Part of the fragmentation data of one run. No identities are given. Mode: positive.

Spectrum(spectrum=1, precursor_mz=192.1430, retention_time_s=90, peaks=[
    (77.0427, 7),
    (91.0576, 14),
    (92.0552, 7),
    (93.0731, 6),
    (94.0694, 7),
    (105.0717, 11),
    (106.0688, 37),
    (107.0753, 29),
    (108.0810, 6),
    (115.0568, 7),
    (118.0675, 17),
    (119.0759, 11),
    (119.0915, 7),
    (120.0845, 100),
    (121.0912, 28),
    (122.0980, 13),
    (132.0833, 5),
    (133.0892, 6),
    (134.1003, 93),
    (135.1039, 20),
    (148.1181, 14),
    (150.0040, 13),
    (151.0567, 11),
    (158.1047, 5),
    (159.1091, 5),
    (164.0637, 5),
    (165.0739, 15),
    (189.0732, 6)
])

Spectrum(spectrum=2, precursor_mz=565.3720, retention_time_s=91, peaks=[
    (70.0645, 100),
    (94.0704, 24),
    (114.0959, 23),
    (117.0745, 40),
    (119.0915, 49),
    (121.0654, 27),
    (131.0864, 30),
    (136.1158, 60),
    (147.1218, 27),
    (154.1273, 22),
    (155.0903, 33),
    (159.1210, 35),
    (164.0656, 31),
    (169.1051, 26),
    (170.0957, 23),
    (174.0990, 25),
    (181.1064, 25),
    (182.1222, 50),
    (183.1228, 38),
    (188.1131, 26),
    (209.1308, 23),
    (211.1539, 45),
    (212.1077, 26),
    (225.1693, 35),
    (234.1202, 23),
    (235.1495, 44),
    (253.1680, 28),
    (492.2111, 24)
])

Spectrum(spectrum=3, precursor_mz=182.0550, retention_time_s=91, peaks=[
    (80.0266, 12),
    (92.0270, 5),
    (94.0686, 16),
    (96.0851, 9),
    (98.9845, 10),
    (107.0398, 55),
    (107.0791, 5),
    (108.0433, 14),
    (109.0532, 11),
    (115.0598, 14),
    (122.9914, 5),
    (125.0042, 7),
    (127.0551, 11),
    (128.0665, 17),
    (129.0646, 6),
    (134.0494, 100),
    (135.0522, 10),
    (140.0323, 6),
    (140.0543, 9),
    (150.0042, 22),
    (150.0519, 6),
    (152.0666, 19),
    (153.0697, 5),
    (154.0706, 6),
    (165.0282, 12),
    (165.0695, 8),
    (166.0773, 9),
    (167.0320, 11)
])

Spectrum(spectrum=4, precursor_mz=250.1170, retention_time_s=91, peaks=[
    (107.0386, 16),
    (108.0429, 3),
    (109.0540, 6),
    (119.0388, 3),
    (134.0499, 100),
    (135.0505, 7),
    (140.0280, 2),
    (150.0045, 13),
    (165.0271, 26),
    (167.0306, 4),
    (182.0539, 44)
])

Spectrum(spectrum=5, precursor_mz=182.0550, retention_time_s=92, peaks=[
    (80.0270, 9),
    (82.0504, 7),
    (91.0520, 6),
    (94.0681, 17),
    (98.9840, 6),
    (105.0735, 6),
    (107.0386, 29),
    (108.0471, 9),
    (108.0844, 8),
    (109.0511, 11),
    (115.0557, 16),
    (116.0593, 9),
    (127.0586, 11),
    (129.0713, 5),
    (129.0817, 6),
    (134.0502, 100),
    (135.0965, 6),
    (140.0541, 6),
    (141.0720, 6),
    (150.0008, 13),
    (152.0640, 8),
    (153.0717, 13),
    (155.0896, 8),
    (165.0234, 6),
    (165.0710, 9),
    (165.0825, 8),
    (167.0732, 12),
    (182.0541, 14)
])

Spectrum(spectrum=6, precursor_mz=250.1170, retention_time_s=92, peaks=[
    (69.0730, 2),
    (80.0259, 4),
    (91.0567, 3),
    (92.0297, 2),
    (107.0385, 17),
    (108.0453, 3),
    (109.0544, 7),
    (119.0403, 4),
    (134.0499, 100),
    (135.0517, 7),
    (140.0310, 4),
    (150.0036, 15),
    (165.0269, 29),
    (167.0306, 6),
    (182.0542, 54),
    (183.0570, 2),
    (184.0532, 3),
    (192.0954, 4),
    (194.0555, 4)
])

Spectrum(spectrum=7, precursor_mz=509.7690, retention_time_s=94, peaks=[
    (84.0467, 16),
    (91.0590, 12),
    (98.0622, 11),
    (100.1140, 20),
    (107.0548, 31),
    (111.0499, 10),
    (116.0760, 9),
    (119.0525, 15),
    (125.0720, 7),
    (136.0784, 65),
    (145.0705, 8),
    (156.1437, 7),
    (157.0641, 12),
    (170.0922, 7),
    (170.1578, 100),
    (171.1615, 9),
    (182.1558, 14),
    (188.0774, 13),
    (192.1386, 8),
    (198.0610, 8),
    (198.1518, 67),
    (198.2259, 63),
    (199.2283, 9),
    (210.1479, 36),
    (211.1565, 9),
    (233.0991, 13),
    (286.0991, 9),
    (314.2841, 11)
])

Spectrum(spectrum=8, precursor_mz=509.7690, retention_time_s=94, peaks=[
    (84.0461, 9),
    (91.0581, 13),
    (100.1143, 15),
    (102.0593, 8),
    (109.0698, 7),
    (116.0720, 7),
    (119.0523, 8),
    (125.0749, 6),
    (126.0574, 9),
    (136.0793, 48),
    (143.0869, 7),
    (146.0631, 12),
    (170.1576, 100),
    (171.1651, 7),
    (182.1583, 25),
    (184.2101, 10),
    (188.0779, 10),
    (189.0939, 9),
    (198.1528, 51),
    (198.2253, 42),
    (199.1545, 8),
    (199.2299, 9),
    (209.1700, 10),
    (210.1517, 21),
    (217.0933, 7),
    (233.1015, 9),
    (299.2639, 18),
    (314.2879, 12)
])

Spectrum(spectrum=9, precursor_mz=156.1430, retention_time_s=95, peaks=[
    (69.0623, 7),
    (70.0719, 12),
    (78.0369, 12),
    (82.0684, 8),
    (84.0837, 11),
    (85.0924, 6),
    (86.0596, 25),
    (90.0480, 10),
    (91.0565, 23),
    (102.0507, 7),
    (107.0766, 7),
    (108.0667, 6),
    (115.0583, 100),
    (116.0594, 32),
    (119.0832, 6),
    (126.0486, 18),
    (127.0557, 31),
    (128.0649, 25),
    (140.0484, 7),
    (141.0625, 23),
    (141.0762, 51),
    (142.0643, 7),
    (142.0826, 56),
    (143.0739, 11),
    (143.0907, 9),
    (144.0941, 6),
    (153.0789, 6),
    (154.0733, 11)
])

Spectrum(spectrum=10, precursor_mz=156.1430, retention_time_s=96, peaks=[
    (67.0452, 11),
    (70.0659, 11),
    (77.0431, 17),
    (79.0628, 6),
    (81.0623, 11),
    (82.0537, 5),
    (82.0675, 22),
    (86.0627, 19),
    (87.0713, 5),
    (89.0402, 14),
    (91.0528, 9),
    (93.0496, 12),
    (94.0639, 8),
    (95.0837, 11),
    (98.0644, 10),
    (104.0533, 6),
    (110.0735, 6),
    (115.0576, 100),
    (116.0639, 29),
    (126.0350, 6),
    (127.0577, 20),
    (128.0655, 73),
    (130.0682, 14),
    (141.0756, 31),
    (142.0761, 13),
    (143.0788, 6),
    (144.0820, 7),
    (145.0909, 6)
])

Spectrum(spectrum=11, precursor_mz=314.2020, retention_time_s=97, peaks=[
    (79.0568, 34),
    (88.0804, 28),
    (93.0734, 54),
    (94.0713, 31),
    (95.0889, 28),
    (96.0856, 37),
    (97.0689, 42),
    (98.0636, 45),
    (100.0793, 31),
    (106.0541, 54),
    (107.0879, 29),
    (108.0839, 38),
    (110.0623, 58),
    (111.0684, 39),
    (111.0836, 28),
    (112.0800, 84),
    (114.0953, 34),
    (122.1004, 49),
    (123.0857, 33),
    (124.1163, 47),
    (138.0950, 56),
    (138.1304, 28),
    (140.1087, 35),
    (154.1251, 43),
    (156.1410, 76),
    (166.1284, 31),
    (182.1229, 100),
    (226.1478, 36)
])

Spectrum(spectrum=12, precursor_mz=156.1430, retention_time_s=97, peaks=[
    (70.0694, 17),
    (72.0829, 6),
    (78.0490, 6),
    (86.0640, 17),
    (87.0725, 30),
    (89.0429, 6),
    (91.0568, 12),
    (98.0722, 7),
    (98.1002, 16),
    (102.0462, 10),
    (103.0585, 22),
    (108.0901, 6),
    (115.0097, 7),
    (115.0582, 100),
    (116.0630, 22),
    (117.0594, 9),
    (118.0663, 10),
    (122.0937, 7),
    (123.1044, 10),
    (127.0571, 18),
    (128.0687, 68),
    (129.0605, 7),
    (129.0717, 10),
    (130.0680, 19),
    (141.0679, 45),
    (142.0685, 23),
    (152.0681, 6),
    (154.0685, 10)
])

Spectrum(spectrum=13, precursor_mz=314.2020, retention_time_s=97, peaks=[
    (79.0569, 48),
    (91.0580, 27),
    (95.0869, 45),
    (96.0842, 51),
    (97.0702, 36),
    (98.0648, 56),
    (98.0983, 29),
    (106.0547, 54),
    (108.0835, 50),
    (110.0616, 58),
    (111.0732, 30),
    (111.0853, 30),
    (112.0792, 80),
    (114.0971, 42),
    (122.1023, 65),
    (124.0791, 29),
    (124.1153, 46),
    (138.0946, 45),
    (139.0802, 31),
    (140.1094, 30),
    (142.0892, 64),
    (156.1431, 100),
    (164.1089, 45),
    (166.1260, 95),
    (168.1087, 32),
    (182.1226, 82),
    (208.1375, 42),
    (226.1489, 39)
])

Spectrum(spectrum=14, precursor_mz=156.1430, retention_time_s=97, peaks=[
    (56.0379, 6),
    (70.0669, 7),
    (72.0472, 4),
    (82.0693, 10),
    (89.0413, 10),
    (90.0501, 12),
    (91.0585, 27),
    (93.0456, 4),
    (98.0657, 8),
    (98.0991, 6),
    (105.0744, 5),
    (115.0571, 100),
    (116.0601, 21),
    (116.9466, 4),
    (117.0554, 10),
    (117.0647, 8),
    (127.0572, 16),
    (128.0443, 4),
    (128.0672, 40),
    (129.0736, 23),
    (130.0670, 4),
    (130.0821, 4),
    (141.0613, 11),
    (141.0751, 5),
    (142.0805, 11),
    (144.0698, 10),
    (144.0782, 7),
    (152.0665, 7)
])

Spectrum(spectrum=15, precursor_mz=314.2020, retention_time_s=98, peaks=[
    (79.0581, 31),
    (81.0714, 49),
    (84.0826, 26),
    (88.0433, 45),
    (91.0574, 54),
    (93.0729, 45),
    (95.0882, 66),
    (96.0835, 37),
    (97.0670, 27),
    (98.0632, 44),
    (106.0529, 100),
    (106.0726, 27),
    (107.0864, 28),
    (108.0836, 31),
    (109.0826, 35),
    (110.0640, 45),
    (114.0975, 35),
    (120.0807, 27),
    (122.1008, 69),
    (124.1187, 26),
    (132.0865, 31),
    (138.0940, 34),
    (156.1437, 28),
    (166.1254, 39),
    (181.1427, 30),
    (185.0966, 33),
    (208.1396, 26),
    (245.1140, 36)
])

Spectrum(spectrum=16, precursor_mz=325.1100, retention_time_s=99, peaks=[
    (58.9953, 10),
    (93.0721, 16),
    (95.0875, 26),
    (97.0796, 10),
    (98.0097, 19),
    (103.0567, 14),
    (109.0766, 9),
    (123.0043, 40),
    (137.0199, 52),
    (140.9740, 16),
    (141.9792, 29),
    (151.0374, 12),
    (165.0541, 26),
    (179.0690, 22),
    (180.0721, 9),
    (180.9921, 27),
    (182.0009, 100),
    (190.0795, 14),
    (195.0089, 35),
    (207.0955, 13),
    (207.8859, 11),
    (209.0255, 11),
    (209.8779, 74),
    (221.1161, 14),
    (224.0525, 16),
    (227.8945, 13),
    (265.0891, 34),
    (279.1039, 28)
])

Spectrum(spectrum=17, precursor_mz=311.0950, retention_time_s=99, peaks=[
    (67.0568, 18),
    (79.0577, 26),
    (81.0728, 15),
    (88.0425, 23),
    (91.0569, 18),
    (93.0723, 43),
    (94.0690, 22),
    (95.0879, 20),
    (98.0633, 17),
    (105.0695, 23),
    (106.0535, 58),
    (107.0877, 15),
    (108.0821, 16),
    (112.0757, 16),
    (117.0732, 23),
    (119.0906, 17),
    (121.0676, 34),
    (121.1030, 24),
    (126.0934, 13),
    (135.1210, 21),
    (141.9799, 17),
    (180.1443, 15),
    (182.0014, 23),
    (182.1212, 20),
    (209.8784, 100),
    (210.8834, 30),
    (227.8885, 17),
    (265.0871, 14)
])

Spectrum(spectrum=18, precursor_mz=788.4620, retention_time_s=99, peaks=[
    (70.0680, 18),
    (84.0480, 12),
    (86.0995, 16),
    (91.0558, 6),
    (102.0570, 8),
    (115.0899, 40),
    (136.0785, 43),
    (140.1106, 51),
    (153.1430, 4),
    (154.1275, 30),
    (167.1202, 5),
    (185.1329, 100),
    (186.1344, 8),
    (198.1299, 14),
    (199.1490, 37),
    (226.1222, 32),
    (246.1300, 7),
    (247.1108, 9),
    (264.1367, 5),
    (268.2697, 5),
    (296.1622, 10),
    (344.1652, 9),
    (403.0903, 25),
    (407.2267, 15),
    (564.3972, 9),
    (582.4238, 6),
    (592.4376, 5),
    (745.4820, 6)
])

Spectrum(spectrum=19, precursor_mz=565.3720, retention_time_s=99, peaks=[
    (70.0650, 50),
    (91.0567, 24),
    (94.0670, 35),
    (108.0829, 27),
    (115.0608, 26),
    (119.0886, 26),
    (122.0640, 29),
    (131.0896, 26),
    (136.1168, 67),
    (143.0856, 33),
    (145.1042, 42),
    (157.1052, 48),
    (159.1189, 24),
    (169.1035, 33),
    (173.1331, 29),
    (181.1026, 47),
    (182.1203, 100),
    (183.1217, 38),
    (185.0892, 21),
    (188.1108, 32),
    (196.1262, 29),
    (209.1347, 21),
    (211.1182, 34),
    (225.1717, 46),
    (233.1323, 29),
    (234.1190, 22),
    (235.1587, 22),
    (253.1636, 52)
])

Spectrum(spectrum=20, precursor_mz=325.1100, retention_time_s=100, peaks=[
    (84.0492, 18),
    (91.0586, 13),
    (95.0880, 13),
    (97.0778, 15),
    (98.0075, 13),
    (105.0710, 13),
    (123.0058, 38),
    (124.0189, 12),
    (131.0894, 13),
    (137.0201, 46),
    (138.0321, 13),
    (141.9786, 20),
    (151.0344, 42),
    (153.0711, 14),
    (165.0515, 59),
    (165.0759, 12),
    (179.0675, 19),
    (180.9955, 37),
    (181.9995, 100),
    (183.0068, 24),
    (183.9942, 13),
    (190.0703, 20),
    (195.0104, 53),
    (207.1051, 19),
    (209.8775, 75),
    (227.8936, 17),
    (265.0882, 40),
    (279.1070, 17)
])

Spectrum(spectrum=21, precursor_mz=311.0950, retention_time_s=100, peaks=[
    (67.0576, 14),
    (79.0577, 39),
    (81.0721, 53),
    (84.0448, 12),
    (88.0412, 26),
    (91.0565, 19),
    (93.0733, 47),
    (94.0684, 13),
    (95.0883, 22),
    (105.0729, 17),
    (106.0524, 100),
    (107.0822, 16),
    (120.0825, 12),
    (121.0687, 16),
    (124.0776, 12),
    (126.0924, 12),
    (151.0360, 19),
    (166.1260, 14),
    (181.0970, 12),
    (181.9989, 18),
    (191.0865, 15),
    (195.0104, 23),
    (207.0744, 15),
    (209.8781, 69),
    (210.8827, 43),
    (211.1501, 21),
    (211.8770, 17),
    (227.8834, 24)
])

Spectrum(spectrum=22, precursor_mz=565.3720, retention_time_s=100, peaks=[
    (70.0674, 28),
    (105.0749, 27),
    (112.0735, 21),
    (119.0900, 53),
    (120.0906, 22),
    (136.1161, 44),
    (143.0890, 21),
    (145.1027, 24),
    (155.0898, 34),
    (157.1074, 21),
    (162.0979, 22),
    (164.1133, 31),
    (181.1063, 24),
    (182.1175, 100),
    (183.1196, 36),
    (185.1356, 26),
    (194.1100, 33),
    (195.1245, 24),
    (205.1093, 24),
    (206.1168, 23),
    (211.1189, 21),
    (212.1169, 23),
    (224.1068, 20),
    (225.1722, 23),
    (234.1240, 36),
    (253.1639, 40),
    (300.1598, 31),
    (452.2877, 28)
])

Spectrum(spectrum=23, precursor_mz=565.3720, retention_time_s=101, peaks=[
    (70.0669, 29),
    (91.0585, 28),
    (93.0715, 31),
    (96.0791, 19),
    (119.0885, 32),
    (131.0884, 20),
    (136.1156, 47),
    (143.0847, 33),
    (145.0995, 24),
    (147.1218, 20),
    (157.1056, 26),
    (160.0802, 28),
    (162.1005, 23),
    (174.0989, 23),
    (180.0985, 21),
    (181.1053, 19),
    (182.1196, 100),
    (198.1409, 21),
    (199.1187, 19),
    (200.1124, 20),
    (209.1282, 25),
    (210.1440, 19),
    (211.1539, 26),
    (225.1666, 47),
    (235.1511, 34),
    (253.1637, 34),
    (451.3085, 41),
    (565.3714, 20)
])

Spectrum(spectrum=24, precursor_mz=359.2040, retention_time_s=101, peaks=[
    (77.0413, 6),
    (79.0572, 12),
    (91.0569, 4),
    (95.0634, 3),
    (97.0796, 60),
    (98.0836, 4),
    (103.0573, 48),
    (104.0612, 4),
    (105.0747, 4),
    (107.0526, 16),
    (109.0794, 14),
    (110.0876, 4),
    (123.0933, 5),
    (131.0521, 10),
    (153.0702, 7),
    (154.0757, 3),
    (162.1322, 4),
    (165.1418, 4),
    (168.0953, 3),
    (197.1120, 3),
    (199.1262, 5),
    (211.1489, 100),
    (212.1517, 11),
    (245.1341, 26),
    (246.1354, 5),
    (313.1975, 4),
    (320.2381, 4),
    (359.2029, 88)
])

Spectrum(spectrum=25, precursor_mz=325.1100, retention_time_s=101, peaks=[
    (95.0879, 28),
    (97.0799, 16),
    (97.1015, 10),
    (105.0716, 16),
    (120.0708, 17),
    (123.0032, 21),
    (123.0871, 16),
    (132.0861, 11),
    (136.0738, 11),
    (137.0207, 28),
    (141.9814, 38),
    (151.0329, 10),
    (165.0510, 34),
    (174.0963, 10),
    (180.9912, 19),
    (182.0016, 31),
    (183.0058, 10),
    (195.0072, 26),
    (208.0793, 12),
    (209.8794, 100),
    (210.8758, 25),
    (221.1113, 15),
    (224.0591, 10),
    (227.8896, 59),
    (238.1365, 11),
    (265.0838, 27),
    (273.0456, 10),
    (279.1063, 21)
])

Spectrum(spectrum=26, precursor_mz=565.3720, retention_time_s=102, peaks=[
    (70.0689, 48),
    (79.0597, 32),
    (105.0726, 49),
    (108.0867, 30),
    (119.0865, 81),
    (120.0826, 33),
    (131.0905, 40),
    (136.1166, 100),
    (142.0862, 36),
    (145.1058, 47),
    (156.0931, 28),
    (157.1040, 96),
    (162.0971, 37),
    (164.1131, 49),
    (182.1234, 99),
    (183.1246, 29),
    (186.0943, 50),
    (188.1088, 26),
    (193.1050, 37),
    (197.1387, 33),
    (209.1370, 35),
    (211.1129, 60),
    (211.1505, 55),
    (212.1136, 35),
    (234.1230, 31),
    (253.1607, 55),
    (270.1884, 51),
    (286.1470, 31)
])

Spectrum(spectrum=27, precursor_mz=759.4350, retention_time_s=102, peaks=[
    (70.0681, 18),
    (84.0464, 11),
    (86.0999, 18),
    (91.0566, 12),
    (100.0423, 19),
    (105.0737, 12),
    (115.0904, 8),
    (136.0788, 25),
    (139.1268, 11),
    (140.1113, 43),
    (143.0905, 7),
    (145.1076, 10),
    (157.1059, 7),
    (168.1042, 40),
    (169.1024, 11),
    (181.1000, 8),
    (182.1189, 13),
    (185.1319, 100),
    (186.1265, 28),
    (197.1335, 17),
    (202.0924, 9),
    (209.1381, 9),
    (214.1103, 39),
    (226.1224, 15),
    (232.1202, 8),
    (233.1327, 8),
    (247.1093, 11),
    (534.3975, 7)
])

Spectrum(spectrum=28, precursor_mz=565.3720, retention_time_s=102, peaks=[
    (70.0694, 76),
    (94.0682, 46),
    (105.0688, 31),
    (122.0635, 49),
    (134.1012, 30),
    (136.1181, 46),
    (145.1037, 45),
    (155.0913, 34),
    (157.0997, 33),
    (159.1194, 40),
    (169.1050, 53),
    (182.1154, 100),
    (182.1263, 32),
    (183.1164, 34),
    (186.0942, 28),
    (193.0994, 42),
    (195.1242, 47),
    (196.1288, 31),
    (200.1490, 30),
    (207.1199, 29),
    (211.1147, 28),
    (212.1153, 36),
    (213.1200, 29),
    (225.1674, 31),
    (251.1375, 32),
    (252.1398, 28),
    (253.1674, 30),
    (451.2996, 58)
])

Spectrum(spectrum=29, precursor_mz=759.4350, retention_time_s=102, peaks=[
    (70.0677, 30),
    (92.0567, 10),
    (100.0440, 23),
    (115.0903, 31),
    (120.0847, 9),
    (129.0724, 13),
    (131.0872, 17),
    (135.0735, 11),
    (136.0799, 46),
    (139.1277, 12),
    (140.1112, 45),
    (141.1026, 16),
    (168.1078, 49),
    (182.1173, 18),
    (183.1232, 10),
    (185.1335, 100),
    (186.1127, 24),
    (186.1404, 12),
    (197.1340, 41),
    (198.1364, 11),
    (199.1574, 11),
    (207.1163, 11),
    (214.1112, 35),
    (226.1243, 15),
    (227.1239, 17),
    (229.1580, 43),
    (372.2002, 9),
    (534.4022, 9)
])

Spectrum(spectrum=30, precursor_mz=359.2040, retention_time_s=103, peaks=[
    (103.0583, 7),
    (109.0793, 5),
    (131.0520, 5),
    (153.0705, 7),
    (154.0742, 3),
    (165.1429, 4),
    (167.0850, 3),
    (168.0924, 2),
    (186.1290, 3),
    (194.0731, 2),
    (199.1263, 3),
    (211.1480, 100),
    (212.1529, 8),
    (245.1320, 25),
    (246.1373, 3),
    (268.1483, 2),
    (313.1952, 5),
    (359.2009, 97)
])
